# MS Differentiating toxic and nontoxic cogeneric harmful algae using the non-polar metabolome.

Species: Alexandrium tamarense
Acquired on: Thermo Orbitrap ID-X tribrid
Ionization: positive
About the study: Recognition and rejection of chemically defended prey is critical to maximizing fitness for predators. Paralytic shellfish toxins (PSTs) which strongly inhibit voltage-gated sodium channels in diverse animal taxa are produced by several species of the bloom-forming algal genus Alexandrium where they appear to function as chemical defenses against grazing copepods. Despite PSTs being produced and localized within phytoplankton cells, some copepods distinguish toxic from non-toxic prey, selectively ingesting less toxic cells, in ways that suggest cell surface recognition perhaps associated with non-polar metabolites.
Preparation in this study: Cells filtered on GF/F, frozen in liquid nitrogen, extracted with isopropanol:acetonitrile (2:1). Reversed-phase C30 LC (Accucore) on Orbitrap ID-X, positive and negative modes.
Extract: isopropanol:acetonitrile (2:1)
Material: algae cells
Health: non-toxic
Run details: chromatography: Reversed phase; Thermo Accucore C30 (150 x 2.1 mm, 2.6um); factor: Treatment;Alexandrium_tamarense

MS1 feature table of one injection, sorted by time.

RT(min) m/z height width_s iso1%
2.06 526.431 2.7e6 5 25
2.06 644.494 2.4e6 3 30
2.06 482.405 2.3e6 6 30
2.06 719.471 5.8e5 2 -
2.06 502.316 4.9e5 3 26
2.06 658.453 4.1e5 3 -
2.06 617.384 3.3e5 3 -
2.07 600.468 2.9e6 3 30
2.07 588.411 1.1e6 4 35
2.07 530.348 9.7e5 3 31
2.07 480.390 9.4e5 3 32
2.07 615.404 7.4e5 3 -
2.07 522.436 4.7e5 3 -
2.07 364.342 3.9e5 3 -
2.07 444.299 3.1e5 3 -
2.08 391.263 2.0e6 3 31
2.08 438.379 2.0e6 6 24
2.08 516.389 8.6e5 4 -
2.08 457.314 7.1e5 3 -
2.08 377.326 7.0e5 6 24
2.08 607.183 4.6e5 4 43
2.08 422.384 4.5e5 5 25
2.08 385.342 3.6e5 2 -
2.09 472.363 1.8e6 3 30
2.09 520.355 6.5e5 3 27
2.09 488.325 5.7e5 3 22
2.09 562.402 5.1e5 3 25
2.09 443.334 4.3e5 5 -
2.09 378.358 3.5e5 6 -
2.09 373.253 3.5e5 3 -
2.09 576.418 3.3e5 2 -
2.10 394.353 1.1e6 6 -
2.10 960.553 8.4e5 7 47
2.10 436.363 8.3e5 3 23
2.10 413.287 7.6e5 3 -
2.10 671.272 7.0e5 3 62
2.10 532.351 5.8e5 3 -
2.10 333.300 5.2e5 5 -
2.10 372.395 5.1e5 3 -
2.10 478.410 5.0e5 3 -
2.10 436.400 4.0e5 3 -
2.10 399.308 3.5e5 4 -
2.10 589.319 3.5e5 3 -
2.10 587.321 3.2e5 3 -
2.10 758.505 3.0e5 3 -
2.11 641.188 2.5e6 3 34
2.11 701.246 2.2e6 3 53
2.11 626.426 1.3e6 4 35
2.11 540.447 8.0e5 4 32
2.11 616.406 7.2e5 5 34
2.11 600.411 5.7e5 4 37
2.11 663.170 5.4e5 3 40
2.11 350.326 5.3e5 7 33
2.11 752.494 5.2e5 3 34
2.11 655.204 4.8e5 3 27
2.11 532.384 4.5e5 3 -
2.11 480.426 4.2e5 3 -
2.11 640.180 4.1e5 3 -
2.11 760.536 4.1e5 3 38
2.11 682.215 3.8e5 3 -
2.11 576.378 3.8e5 3 -
2.11 603.315 3.7e5 3 -
2.11 702.479 3.6e5 4 38
2.11 560.383 3.6e5 2 -
2.11 820.557 3.4e5 6 -
2.11 457.350 3.3e5 3 -
2.11 623.177 3.1e5 3 41
2.12 496.421 1.1e6 3 33
2.12 429.319 1.1e6 3 -
2.12 452.395 8.9e5 4 25
2.12 620.404 6.0e5 3 30
2.12 584.473 5.8e5 4 39
2.12 473.345 5.4e5 3 45
2.12 708.456 5.1e5 3 -
2.12 904.542 4.9e5 9 56
2.12 647.341 4.4e5 3 -
2.12 635.466 4.2e5 2 51
2.12 630.511 3.3e5 2 -
2.12 1299.398 3.1e5 3 49
2.12 653.477 3.1e5 2 -
2.12 433.274 3.0e5 3 -
2.13 399.377 1.3e6 3 27
2.13 774.515 6.0e5 3 48
2.13 664.430 6.0e5 3 -
2.13 407.337 4.9e5 3 -
2.13 1219.783 4.5e5 3 88
2.13 691.367 3.2e5 3 -
2.13 1241.764 3.2e5 3 75
2.13 616.442 3.1e5 7 -
2.14 380.337 2.6e6 3 15
2.14 363.311 1.7e6 3 23
2.14 618.379 1.5e6 3 52
2.14 548.301 1.1e6 3 37
2.14 364.306 9.6e5 3 -
2.14 576.332 8.9e5 3 42
2.14 531.274 8.8e5 3 38
2.14 385.293 7.0e5 3 18
2.14 632.395 6.3e5 3 41
2.14 701.282 5.3e5 3 42
2.14 652.442 4.4e5 4 47
2.14 450.415 4.3e5 3 -
2.14 696.468 4.2e5 4 40
2.14 900.583 3.7e5 4 54
2.14 854.541 3.6e5 3 59
2.15 596.416 1.3e6 3 26
2.15 523.795 9.8e5 3 52
2.15 408.368 8.7e5 3 23
2.15 473.779 8.1e5 3 45
2.15 524.794 7.8e5 3 64
2.15 474.778 6.1e5 3 -
2.15 866.529 6.0e5 4 57
2.15 696.447 5.9e5 6 47
2.15 660.429 3.8e5 3 -
2.15 341.266 3.6e5 3 -
2.15 878.641 3.6e5 3 61
2.15 607.458 3.2e5 4 73
2.16 319.284 2.3e6 3 22
2.16 481.786 1.7e6 3 64
2.16 530.803 1.6e6 3 74
2.16 336.311 1.3e6 3 19
2.16 364.342 9.4e5 3 20
2.16 870.572 9.4e5 4 56
2.16 590.351 8.1e5 3 30
2.16 352.321 7.1e5 8 37
2.16 852.478 6.6e5 3 45
2.16 544.385 6.5e5 4 30
2.16 420.311 6.2e5 3 26
2.16 704.452 5.1e5 4 58
2.16 634.453 4.6e5 7 30
2.16 367.263 4.1e5 3 -
2.16 664.361 3.8e5 4 36
2.16 403.284 3.4e5 3 -
2.17 1278.745 2.4e6 3 99
2.17 755.521 1.8e6 3 44
2.17 480.787 1.6e6 3 60
2.17 531.802 1.4e6 3 76
2.17 1283.701 1.2e6 3 80
2.17 630.379 1.1e6 3 55
2.17 675.401 9.5e5 4 -
2.17 535.321 8.3e5 3 46
2.17 834.615 7.0e5 3 41
2.17 690.437 3.6e5 3 53
2.17 1237.793 3.3e5 2 48
2.17 571.342 3.3e5 2 -
2.17 978.542 3.2e5 7 78
2.17 275.258 3.1e5 3 -
2.17 637.305 2.3e6 3 30
2.17 537.811 2.2e6 3 65
2.17 487.795 2.1e6 3 50
2.17 538.810 2.0e6 3 58
2.17 488.794 1.9e6 3 59
2.17 642.458 1.3e6 4 37
2.17 312.363 1.1e6 3 22
2.17 859.449 9.6e5 3 43
2.17 790.589 9.1e5 3 59
2.17 818.505 6.7e5 7 -
2.17 882.525 6.0e5 3 44
2.17 1242.749 5.7e5 3 90
2.17 1220.767 5.4e5 3 73
2.17 968.555 5.4e5 9 -
2.17 880.509 4.9e5 2 -
2.17 598.453 4.6e5 2 -
2.17 868.524 4.3e5 7 69
2.17 692.473 4.2e5 3 34
2.17 758.520 4.0e5 3 -
2.17 1312.719 3.7e5 2 -
2.17 595.342 3.0e5 3 -
2.18 746.563 1.3e6 3 33
2.18 792.505 3.7e5 3 76
2.18 823.460 3.5e5 8 -
2.18 636.479 3.3e5 3 72
2.18 822.573 3.3e5 4 45
2.19 656.452 1.7e6 3 44
2.19 702.536 1.5e6 3 44
2.19 353.389 1.1e6 6 31
2.19 818.542 1.0e6 9 55
2.19 546.400 7.1e5 3 -
2.19 878.563 4.7e5 7 -
2.19 554.426 4.5e5 3 -
2.19 623.383 3.9e5 2 -
2.19 510.364 3.7e5 3 -
2.19 435.394 3.7e5 2 -
2.19 530.405 3.4e5 4 -
2.20 669.256 3.1e6 4 48
2.20 980.558 2.9e6 5 57
2.20 962.547 2.6e6 3 66
2.20 964.563 2.4e6 9 70
2.20 658.510 2.3e6 3 36
2.20 1217.389 1.4e6 3 93
2.20 918.573 1.1e6 7 65
2.20 967.503 9.0e5 3 42
2.20 864.583 7.8e5 3 -
2.20 650.225 6.0e5 3 51
2.20 674.463 5.8e5 3 39
2.20 788.531 5.5e5 3 49
2.20 985.513 5.5e5 6 59
2.20 631.180 5.1e5 4 55
2.20 510.400 4.4e5 3 -
2.20 932.588 3.5e5 9 -
2.20 627.209 3.1e5 3 -
